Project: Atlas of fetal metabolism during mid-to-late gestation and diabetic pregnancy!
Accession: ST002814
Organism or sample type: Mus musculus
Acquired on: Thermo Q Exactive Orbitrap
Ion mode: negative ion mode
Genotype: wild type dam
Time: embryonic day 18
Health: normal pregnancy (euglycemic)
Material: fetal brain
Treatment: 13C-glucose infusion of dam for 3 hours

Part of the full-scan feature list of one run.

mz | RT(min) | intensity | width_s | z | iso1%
264.9000 | 20.27 | 9.4e3 | 35 | - | -
318.8559 | 20.32 | 8.8e3 | 73 | - | -
416.8385 | 20.32 | 8.7e3 | 39 | - | -
350.8684 | 20.38 | 1.8e4 | 59 | - | -
272.9209 | 20.44 | 9.2e3 | 98 | - | -
266.9279 | 20.50 | 3.1e4 | 163 | - | -
166.0600 | 20.50 | 1.2e4 | 42 | - | -
260.9225 | 20.50 | 1.2e4 | 153 | - | -
505.9855 | 20.50 | 9.1e3 | 160 | - | -
248.0786 | 20.50 | 8.3e3 | 56 | - | -
158.9422 | 20.56 | 2.4e4 | 176 | - | -
224.9140 | 20.56 | 1.8e4 | 169 | - | -
192.0213 | 20.56 | 9.1e3 | 49 | - | -
200.9557 | 20.62 | 7.2e4 | 160 | - | -
296.8808 | 20.62 | 1.8e4 | 180 | - | -
300.9151 | 20.62 | 1.6e4 | 160 | - | -
342.8707 | 20.62 | 9.5e3 | 153 | - | -
224.9463 | 20.62 | 9.2e3 | 149 | - | -
182.9547 | 20.67 | 6.1e4 | 194 | - | -
184.9513 | 20.67 | 1.7e4 | 87 | - | -
183.0280 | 20.73 | 3.2e4 | 63 | - | -
212.9737 | 20.73 | 8.5e3 | 128 | - | -
258.9466 | 20.85 | 1.5e4 | 153 | - | -
352.8921 | 20.85 | 1.0e4 | 152 | - | -
184.9296 | 20.85 | 9.1e3 | 63 | - | -
120.9705 | 20.91 | 1.7e5 | 463 | - | -
140.9763 | 20.91 | 8.8e4 | 182 | - | -
182.9788 | 20.91 | 2.0e4 | 31 | - | -
118.9498 | 20.91 | 1.8e4 | 176 | - | -
189.9570 | 20.91 | 1.3e4 | 159 | - | -
140.0101 | 20.91 | 9.2e3 | 184 | - | -
194.9507 | 20.96 | 1.2e5 | 166 | - | -
294.9100 | 20.96 | 3.8e4 | 159 | - | -
316.8909 | 20.96 | 1.3e4 | 166 | - | -
136.9603 | 20.96 | 1.0e4 | 162 | - | -
227.9144 | 20.96 | 9.0e3 | 42 | - | -
165.9416 | 21.02 | 1.1e4 | 159 | - | -
245.9761 | 21.02 | 9.6e3 | 187 | - | -
388.0275 | 21.02 | 8.4e3 | 159 | - | -
181.9571 | 21.08 | 1.4e4 | 149 | - | -
156.9471 | 21.08 | 9.7e3 | 142 | - | -
96.9584 | 21.14 | 1.2e4 | 211 | - | -
178.9738 | 21.20 | 2.9e4 | 163 | - | -
160.9630 | 21.20 | 2.2e4 | 163 | - | -
300.9031 | 21.20 | 1.5e4 | 156 | - | -
354.0402 | 21.20 | 1.1e4 | 146 | - | -
294.9223 | 21.20 | 9.3e3 | 139 | - | -
264.9072 | 21.20 | 8.8e3 | 98 | - | -
234.9247 | 21.20 | 8.3e3 | 104 | - | -
276.9000 | 21.25 | 1.7e4 | 175 | - | -
206.9358 | 21.25 | 1.3e4 | 153 | - | -
208.9521 | 21.25 | 1.2e4 | 146 | - | -
394.8569 | 21.25 | 8.6e3 | 125 | - | -
176.9402 | 21.31 | 2.8e4 | 153 | - | -
234.9557 | 21.31 | 1.2e4 | 142 | - | -
248.9262 | 21.31 | 1.1e4 | 156 | - | -
250.9463 | 21.37 | 1.9e5 | 183 | - | -
184.9887 | 21.37 | 1.4e4 | 45 | - | -
234.9433 | 21.43 | 3.8e4 | 166 | - | -
74.9922 | 21.49 | 7.2e4 | 194 | - | -
184.9510 | 21.49 | 1.7e4 | 97 | - | -
370.8910 | 21.49 | 9.9e3 | 135 | - | -
138.9811 | 21.54 | 1.3e4 | 232 | - | -
255.9172 | 21.60 | 1.5e4 | 175 | - | -
312.9086 | 21.60 | 1.4e4 | 139 | - | -
152.9818 | 21.66 | 3.2e4 | 153 | - | -
194.9629 | 21.66 | 1.9e4 | 156 | - | -
192.9180 | 21.66 | 9.9e3 | 153 | - | -
256.9145 | 21.66 | 9.7e3 | 166 | - | -
254.9298 | 21.72 | 2.1e4 | 149 | - | -
292.9149 | 21.72 | 1.6e4 | 142 | - | -
166.0601 | 21.72 | 1.5e4 | 73 | - | -
276.9249 | 21.77 | 1.3e4 | 159 | - | -
254.9177 | 21.83 | 1.2e5 | 175 | - | -
76.9897 | 21.83 | 1.4e4 | 177 | - | -
460.8402 | 21.83 | 9.5e3 | 132 | - | -
134.9838 | 21.89 | 7.3e4 | 166 | - | -
198.9161 | 21.89 | 9.0e3 | 145 | - | -
243.9791 | 21.95 | 2.8e4 | 379 | - | -
252.9421 | 21.95 | 2.5e4 | 162 | - | -
234.9312 | 21.95 | 1.9e4 | 165 | - | -
328.8860 | 21.95 | 1.2e4 | 135 | - | -
75.9930 | 21.95 | 1.2e4 | 184 | - | -
355.9991 | 21.95 | 8.4e3 | 108 | - | -
154.9704 | 22.00 | 3.6e4 | 153 | - | -
152.9694 | 22.00 | 9.4e3 | 146 | - | -
320.8894 | 22.06 | 8.4e3 | 146 | - | -
288.0689 | 22.12 | 2.2e4 | 149 | - | -
198.9479 | 22.12 | 1.4e4 | 176 | - | -
372.8745 | 22.12 | 1.3e4 | 156 | - | -
183.0295 | 22.18 | 2.7e4 | 31 | - | -
192.9742 | 22.18 | 2.5e4 | 149 | - | -
154.9580 | 22.23 | 5.2e4 | 179 | - | -
158.9743 | 22.23 | 2.5e4 | 163 | - | -
142.9614 | 22.23 | 1.9e4 | 159 | - | -
268.9188 | 22.23 | 1.2e4 | 125 | - | -
168.9594 | 22.29 | 4.5e4 | 153 | - | -
212.9488 | 22.29 | 2.3e4 | 149 | - | -
232.9481 | 22.29 | 2.0e4 | 149 | - | -
152.9254 | 22.29 | 1.1e4 | 142 | - | -
272.9283 | 22.29 | 8.7e3 | 125 | - | -
176.9342 | 22.35 | 5.0e4 | 155 | - | -
251.9458 | 22.35 | 2.2e4 | 172 | - | -
112.9342 | 22.35 | 1.3e4 | 145 | - | -
173.9683 | 22.35 | 1.1e4 | 183 | - | -
114.9499 | 22.41 | 4.5e4 | 187 | - | -
334.0412 | 22.41 | 9.3e3 | 107 | - | -
174.9727 | 22.41 | 9.0e3 | 146 | - | -
266.0368 | 22.47 | 1.0e4 | 128 | - | -
232.9356 | 22.47 | 9.7e3 | 172 | - | -
113.0339 | 22.52 | 2.4e4 | 148 | - | -
134.9593 | 22.58 | 4.4e4 | 177 | - | -
132.9825 | 22.58 | 2.7e4 | 138 | - | -
188.9528 | 22.58 | 2.3e4 | 145 | - | -
107.0233 | 22.58 | 2.3e4 | 79 | - | -
152.0447 | 22.58 | 1.4e4 | 79 | - | -
164.0449 | 22.58 | 1.4e4 | 76 | - | -
90.9697 | 22.64 | 2.0e5 | 194 | - | -
156.9413 | 22.64 | 1.9e5 | 159 | - | -
140.9638 | 22.64 | 1.4e5 | 163 | 1 | 12
180.9564 | 22.64 | 1.1e5 | 159 | - | -
222.9136 | 22.64 | 1.1e5 | 156 | - | -
136.0498 | 22.64 | 4.1e4 | 93 | - | -
268.0698 | 22.64 | 3.5e4 | 152 | 1 | 17
148.9601 | 22.64 | 3.3e4 | 149 | - | -
125.0339 | 22.64 | 3.2e4 | 138 | - | -
262.9063 | 22.64 | 2.9e4 | 138 | - | -
280.9042 | 22.64 | 2.8e4 | 142 | - | -
122.0342 | 22.64 | 2.7e4 | 79 | - | -
172.9750 | 22.64 | 2.2e4 | 145 | - | -
290.0155 | 22.64 | 2.0e4 | 152 | - | -
214.9322 | 22.64 | 1.8e4 | 138 | - | -
306.8957 | 22.64 | 1.8e4 | 162 | - | -
256.8893 | 22.64 | 1.7e4 | 145 | - | -
238.9472 | 22.64 | 1.5e4 | 149 | - | -
190.9172 | 22.64 | 1.5e4 | 128 | - | -
175.0607 | 22.64 | 1.3e4 | 145 | - | -
92.0237 | 22.64 | 1.3e4 | 72 | - | -
184.9888 | 22.64 | 1.3e4 | 27 | - | -
138.0291 | 22.64 | 1.2e4 | 79 | - | -
288.8852 | 22.64 | 1.2e4 | 159 | - | -
100.0023 | 22.64 | 1.0e4 | 176 | - | -
105.0441 | 22.64 | 1.0e4 | 121 | - | -
87.0183 | 22.64 | 9.7e3 | 238 | - | -
350.0182 | 22.64 | 9.6e3 | 31 | - | -
174.9395 | 22.64 | 9.0e3 | 118 | - | -
330.0074 | 22.64 | 8.9e3 | 152 | - | -
411.9562 | 22.64 | 8.5e3 | 31 | - | -
184.9661 | 22.69 | 1.1e5 | 211 | - | -
106.0393 | 22.69 | 1.1e5 | 100 | - | -
109.0390 | 22.69 | 8.0e4 | 103 | - | -
246.9285 | 22.69 | 7.2e4 | 162 | 1 | 13
83.0234 | 22.69 | 5.3e4 | 96 | - | -
148.0498 | 22.69 | 3.3e4 | 82 | - | -
328.8766 | 22.69 | 2.4e4 | 166 | - | -
134.0342 | 22.69 | 2.3e4 | 93 | - | -
312.9002 | 22.69 | 2.2e4 | 159 | - | -
114.0179 | 22.69 | 2.2e4 | 119 | - | -
97.0390 | 22.69 | 2.1e4 | 145 | - | -
305.9925 | 22.69 | 2.0e4 | 148 | - | -
163.0608 | 22.69 | 1.9e4 | 100 | - | -
166.0601 | 22.69 | 1.9e4 | 75 | - | -
95.0234 | 22.69 | 1.8e4 | 103 | - | -
108.0186 | 22.69 | 1.8e4 | 76 | - | -
91.0285 | 22.69 | 1.8e4 | 95 | - | -
110.0342 | 22.69 | 1.7e4 | 155 | - | -
124.0499 | 22.69 | 1.7e4 | 83 | - | -
82.0282 | 22.69 | 1.5e4 | 158 | - | -
139.0495 | 22.69 | 1.4e4 | 79 | - | -
123.0183 | 22.69 | 1.4e4 | 93 | - | -
140.0447 | 22.69 | 1.4e4 | 93 | - | -
240.0209 | 22.69 | 1.2e4 | 149 | - | -
150.0654 | 22.69 | 1.2e4 | 114 | - | -
284.0472 | 22.69 | 1.1e4 | 155 | - | -
141.0288 | 22.69 | 1.1e4 | 117 | - | -
138.0655 | 22.69 | 1.0e4 | 138 | - | -
189.0762 | 22.69 | 1.0e4 | 86 | - | -
154.0604 | 22.69 | 1.0e4 | 86 | - | -
440.0046 | 22.69 | 1.0e4 | 128 | - | -
130.0397 | 22.69 | 9.6e3 | 90 | - | -
118.0394 | 22.69 | 9.4e3 | 149 | - | -
415.9897 | 22.69 | 8.3e3 | 110 | - | -
121.0502 | 22.69 | 8.2e3 | 45 | - | -
188.9376 | 22.75 | 1.5e5 | 183 | - | -
228.9305 | 22.75 | 1.1e5 | 175 | - | -
166.9556 | 22.75 | 6.4e4 | 189 | - | -
206.9482 | 22.75 | 6.2e4 | 183 | - | -
162.9585 | 22.75 | 5.1e4 | 166 | - | -
294.9019 | 22.75 | 3.5e4 | 41 | - | -
132.0549 | 22.75 | 2.5e4 | 89 | - | -
316.0430 | 22.75 | 2.0e4 | 54 | - | -
334.8937 | 22.75 | 1.9e4 | 165 | - | -
171.9585 | 22.75 | 1.6e4 | 65 | - | -
120.0550 | 22.75 | 1.3e4 | 58 | - | -
312.9126 | 22.75 | 1.2e4 | 20 | - | -
107.0346 | 22.75 | 1.2e4 | 92 | - | -
272.9207 | 22.75 | 1.2e4 | 37 | - | -
350.8681 | 22.75 | 1.2e4 | 24 | - | -
162.0656 | 22.75 | 9.4e3 | 72 | - | -
312.0095 | 22.80 | 6.0e4 | 47 | - | -
354.8767 | 22.80 | 5.3e4 | 168 | 1 | 16
377.9809 | 22.80 | 3.0e4 | 33 | - | -
376.8583 | 22.80 | 2.4e4 | 176 | - | -
336.8661 | 22.80 | 2.2e4 | 200 | - | -
547.9523 | 22.80 | 1.4e4 | 33 | - | -
525.9703 | 22.80 | 1.1e4 | 64 | - | -
355.9991 | 22.80 | 1.1e4 | 34 | - | -
129.0369 | 22.80 | 8.4e3 | 228 | - | -
328.9232 | 22.86 | 1.5e5 | 172 | 1 | 15
339.1979 | 22.86 | 7.4e4 | 23 | - | -
314.8844 | 22.86 | 7.2e4 | 175 | - | -
117.9269 | 22.86 | 5.0e4 | 20 | - | -
143.9138 | 22.86 | 4.3e4 | 20 | - | -
195.9042 | 22.86 | 4.2e4 | 23 | - | -
332.8945 | 22.86 | 2.8e4 | 168 | - | -
272.8817 | 22.86 | 2.6e4 | 26 | - | -
184.9508 | 22.86 | 2.1e4 | 71 | - | -
276.1954 | 22.86 | 1.9e4 | 16 | - | -
114.9323 | 22.86 | 1.7e4 | 23 | - | -
184.9861 | 22.86 | 1.5e4 | 44 | - | -
192.9098 | 22.86 | 1.4e4 | 16 | - | -
315.8837 | 22.86 | 1.4e4 | 99 | - | -
388.8897 | 22.86 | 9.7e3 | 30 | - | -
286.0116 | 22.86 | 8.9e3 | 162 | - | -
490.8713 | 22.91 | 1.2e5 | 20 | 1 | 11
406.9001 | 22.91 | 9.9e4 | 33 | 1 | 21
297.1514 | 22.91 | 9.7e4 | 23 | 1 | 15
235.1199 | 22.91 | 6.6e4 | 23 | 1 | 17
488.8745 | 22.91 | 5.9e4 | 16 | - | -
494.8655 | 22.91 | 4.6e4 | 16 | - | -
292.1904 | 22.91 | 3.8e4 | 23 | - | -
318.9029 | 22.91 | 3.7e4 | 20 | - | -
392.8612 | 22.91 | 3.0e4 | 37 | - | -
414.8429 | 22.91 | 2.7e4 | 26 | - | -
316.9056 | 22.91 | 2.6e4 | 20 | - | -
79.9553 | 22.91 | 2.4e4 | 78 | - | -
207.0104 | 22.91 | 2.4e4 | 20 | - | -
428.8710 | 22.91 | 1.7e4 | 16 | - | -
430.8689 | 22.91 | 1.7e4 | 13 | - | -
166.0449 | 22.91 | 1.6e4 | 57 | - | -
148.9507 | 22.91 | 1.5e4 | 23 | - | -
447.9935 | 22.91 | 1.3e4 | 186 | - | -
235.1325 | 22.91 | 1.3e4 | 16 | - | -
207.1375 | 22.91 | 1.1e4 | 23 | - | -
251.0386 | 22.91 | 8.7e3 | 97 | - | -
330.8581 | 22.91 | 8.5e3 | 43 | - | -
184.0964 | 22.91 | 8.4e3 | 33 | - | -
189.1299 | 22.97 | 7.7e4 | 23 | - | -
154.9455 | 22.97 | 6.7e4 | 30 | - | -
182.9343 | 22.97 | 5.7e4 | 13 | - | -
173.9558 | 22.97 | 5.6e4 | 23 | - | -
232.9232 | 22.97 | 5.1e4 | 30 | - | -
226.1796 | 22.97 | 3.9e4 | 30 | - | -
174.9530 | 22.97 | 3.4e4 | 33 | - | -
247.1802 | 22.97 | 3.0e4 | 20 | - | -
221.1531 | 22.97 | 2.5e4 | 26 | - | -
194.9385 | 22.97 | 2.1e4 | 37 | - | -
361.2581 | 22.97 | 2.1e4 | 23 | - | -
236.1643 | 22.97 | 1.8e4 | 16 | - | -
248.1642 | 22.97 | 1.7e4 | 20 | - | -
166.0290 | 22.97 | 1.7e4 | 58 | - | -
308.0559 | 22.97 | 1.5e4 | 58 | - | -
94.9687 | 22.97 | 1.5e4 | 54 | - | -
329.2863 | 22.97 | 1.3e4 | 24 | - | -
234.1484 | 22.97 | 1.0e4 | 20 | - | -
257.2380 | 22.97 | 1.0e4 | 37 | - | -
107.9324 | 22.97 | 8.8e3 | 27 | - | -
306.0016 | 22.97 | 8.5e3 | 58 | - | -
436.8245 | 22.97 | 8.3e3 | 23 | - | -
133.0852 | 22.97 | 8.3e3 | 99 | - | -
235.1800 | 23.02 | 1.2e5 | 20 | 1 | 13
205.1581 | 23.02 | 3.9e4 | 27 | - | -
134.9713 | 23.02 | 2.9e4 | 61 | - | -
133.0640 | 23.02 | 2.9e4 | 20 | - | -
123.9003 | 23.02 | 2.8e4 | 44 | - | -
105.9342 | 23.02 | 2.7e4 | 33 | - | -
160.0749 | 23.02 | 2.1e4 | 20 | - | -
208.9330 | 23.02 | 1.9e4 | 51 | - | -
278.1858 | 23.02 | 1.8e4 | 13 | - | -
195.1011 | 23.02 | 1.6e4 | 23 | - | -
176.8418 | 23.02 | 1.6e4 | 13 | - | -
336.3254 | 23.02 | 1.4e4 | 27 | - | -
166.0462 | 23.02 | 1.3e4 | 26 | - | -
207.0487 | 23.02 | 1.0e4 | 50 | - | -
398.8702 | 23.02 | 9.7e3 | 45 | - | -
444.1964 | 23.02 | 9.0e3 | 27 | - | -
360.8862 | 23.02 | 8.9e3 | 56 | - | -
114.9345 | 23.07 | 6.0e4 | 17 | - | -
248.9718 | 23.07 | 4.3e4 | 16 | - | -
235.9520 | 23.07 | 4.1e4 | 33 | - | -
233.1896 | 23.07 | 3.1e4 | 16 | - | -
167.1172 | 23.07 | 2.5e4 | 30 | - | -
158.9099 | 23.07 | 2.3e4 | 23 | - | -
224.9289 | 23.07 | 2.1e4 | 128 | - | -
160.9097 | 23.07 | 1.8e4 | 27 | - | -
327.9832 | 23.07 | 1.2e4 | 83 | - | -
167.0807 | 23.07 | 1.0e4 | 17 | - | -
163.1109 | 23.13 | 2.5e4 | 14 | - | -
175.0230 | 23.13 | 1.4e4 | 102 | - | -
290.9007 | 23.13 | 1.1e4 | 117 | - | -
192.0213 | 23.13 | 9.2e3 | 56 | - | -
99.0065 | 23.13 | 9.0e3 | 156 | - | -
120.0436 | 23.19 | 2.3e4 | 31 | - | -
185.0263 | 23.19 | 1.4e4 | 44 | - | -
118.0073 | 23.19 | 1.3e4 | 242 | - | -
193.0246 | 23.19 | 8.8e3 | 55 | - | -
319.8972 | 23.19 | 8.7e3 | 31 | - | -
411.0875 | 23.25 | 3.0e4 | 77 | - | -
182.9944 | 23.25 | 2.3e4 | 21 | - | -
306.0747 | 23.30 | 1.7e4 | 110 | - | -
358.8785 | 23.30 | 1.4e4 | 213 | - | -
114.9345 | 23.36 | 4.7e4 | 112 | - | -
186.9317 | 23.36 | 2.8e4 | 136 | - | -
124.0055 | 23.36 | 2.6e4 | 118 | - | -
167.0520 | 23.36 | 2.0e4 | 47 | - | -
126.9032 | 23.36 | 1.2e4 | 106 | - | -
141.0175 | 23.36 | 8.6e3 | 211 | - | -
72.0075 | 23.42 | 9.1e3 | 138 | - | -
184.9363 | 23.48 | 7.3e4 | 136 | - | -
116.9326 | 23.48 | 2.4e4 | 121 | - | -
184.9854 | 23.48 | 2.1e4 | 72 | - | -
166.0756 | 23.48 | 1.6e4 | 82 | - | -
182.9416 | 23.48 | 9.6e3 | 25 | - | -
106.9419 | 23.54 | 2.0e4 | 32 | - | -
109.9402 | 23.54 | 1.7e4 | 121 | - | -
185.0551 | 23.54 | 1.1e4 | 191 | - | -
320.0605 | 23.54 | 8.6e3 | 58 | - | -
396.0234 | 23.60 | 4.6e4 | 140 | - | -
94.9757 | 23.60 | 1.2e4 | 152 | - | -
136.9405 | 23.60 | 1.2e4 | 90 | - | -
166.0386 | 23.60 | 9.9e3 | 89 | - | -
373.9792 | 23.66 | 9.2e3 | 46 | - | -
167.0520 | 23.72 | 1.9e4 | 65 | - | -
276.9302 | 23.78 | 6.5e4 | 203 | - | -
374.0418 | 23.78 | 1.8e4 | 125 | - | -
200.9101 | 23.78 | 1.4e4 | 111 | - | -
288.1199 | 23.78 | 9.5e3 | 32 | - | -
330.9979 | 23.78 | 8.3e3 | 50 | - | -
111.9356 | 23.78 | 8.2e3 | 25 | - | -
182.9867 | 23.84 | 6.7e4 | 137 | - | -
79.9553 | 23.84 | 2.7e4 | 43 | - | -
94.9687 | 23.84 | 1.4e4 | 68 | - | -
440.8697 | 23.84 | 1.0e4 | 122 | - | -
137.0257 | 23.90 | 9.8e3 | 90 | - | -
215.0658 | 23.90 | 8.6e3 | 136 | - | -
336.8966 | 23.96 | 3.7e4 | 143 | - | -
183.0294 | 23.96 | 3.7e4 | 14 | - | -
166.0450 | 23.96 | 2.0e4 | 83 | - | -
186.5163 | 23.96 | 1.1e4 | 101 | - | -
379.9068 | 23.96 | 8.8e3 | 112 | - | -
258.9196 | 24.02 | 8.0e4 | 211 | - | -
182.8967 | 24.02 | 4.0e4 | 43 | - | -
207.1122 | 24.02 | 8.5e3 | 61 | - | -
139.9363 | 24.08 | 5.4e4 | 136 | - | -
398.0188 | 24.08 | 2.1e4 | 107 | - | -
133.0125 | 24.08 | 1.1e4 | 153 | - | -
335.9002 | 24.08 | 9.8e3 | 104 | - | -
184.9314 | 24.14 | 2.0e4 | 105 | - | -
183.0015 | 24.14 | 1.2e4 | 86 | - | -
182.9334 | 24.20 | 4.5e4 | 29 | - | -
297.9156 | 24.20 | 1.8e4 | 234 | - | -
299.9116 | 24.20 | 1.4e4 | 269 | - | -
141.9359 | 24.20 | 1.4e4 | 111 | - | -
132.9654 | 24.20 | 1.0e4 | 94 | - | -
412.9841 | 24.20 | 9.6e3 | 129 | - | -
398.8706 | 24.20 | 9.0e3 | 36 | - | -
211.1323 | 24.20 | 8.9e3 | 98 | - | -
296.2578 | 24.20 | 8.5e3 | 94 | - | -
277.9298 | 24.26 | 1.4e4 | 179 | - | -
241.9635 | 24.26 | 1.1e4 | 105 | - | -
99.0067 | 24.26 | 9.8e3 | 83 | - | -
200.9495 | 24.26 | 9.1e3 | 126 | - | -
258.1121 | 24.32 | 8.5e3 | 196 | - | -
184.9662 | 24.39 | 5.0e4 | 33 | - | -
380.9034 | 24.39 | 1.9e4 | 130 | - | -
301.9299 | 24.39 | 8.4e3 | 90 | - | -
236.9086 | 24.44 | 1.1e4 | 200 | - | -
278.9269 | 24.44 | 8.4e3 | 65 | - | -
279.2314 | 24.50 | 1.0e4 | 218 | - | -
179.0697 | 24.50 | 9.6e3 | 72 | - | -
275.9336 | 24.56 | 1.8e4 | 203 | - | -
241.1795 | 24.56 | 8.5e3 | 90 | - | -
182.9953 | 24.63 | 2.2e4 | 69 | - | -
257.9232 | 24.63 | 1.9e4 | 217 | - | -
248.5801 | 24.63 | 1.2e4 | 162 | - | -
260.9165 | 24.63 | 1.1e4 | 140 | - | -
99.0067 | 24.63 | 8.8e3 | 25 | - | -
166.0454 | 24.69 | 2.1e4 | 108 | - | -
302.9264 | 24.69 | 1.6e4 | 122 | - | -
402.8852 | 24.69 | 1.0e4 | 83 | - | -
248.9717 | 24.69 | 9.4e3 | 167 | - | -
182.9374 | 24.75 | 4.5e4 | 68 | - | -
184.9508 | 24.75 | 2.6e4 | 300 | - | -
337.8963 | 24.75 | 1.1e4 | 147 | - | -
100.0023 | 24.75 | 9.7e3 | 112 | - | -
183.0276 | 24.81 | 3.9e4 | 40 | - | -
167.0519 | 24.81 | 1.8e4 | 26 | - | -
166.0305 | 24.81 | 1.6e4 | 79 | - | -
187.1321 | 24.81 | 1.1e4 | 161 | - | -
227.1636 | 24.81 | 1.1e4 | 144 | - | -
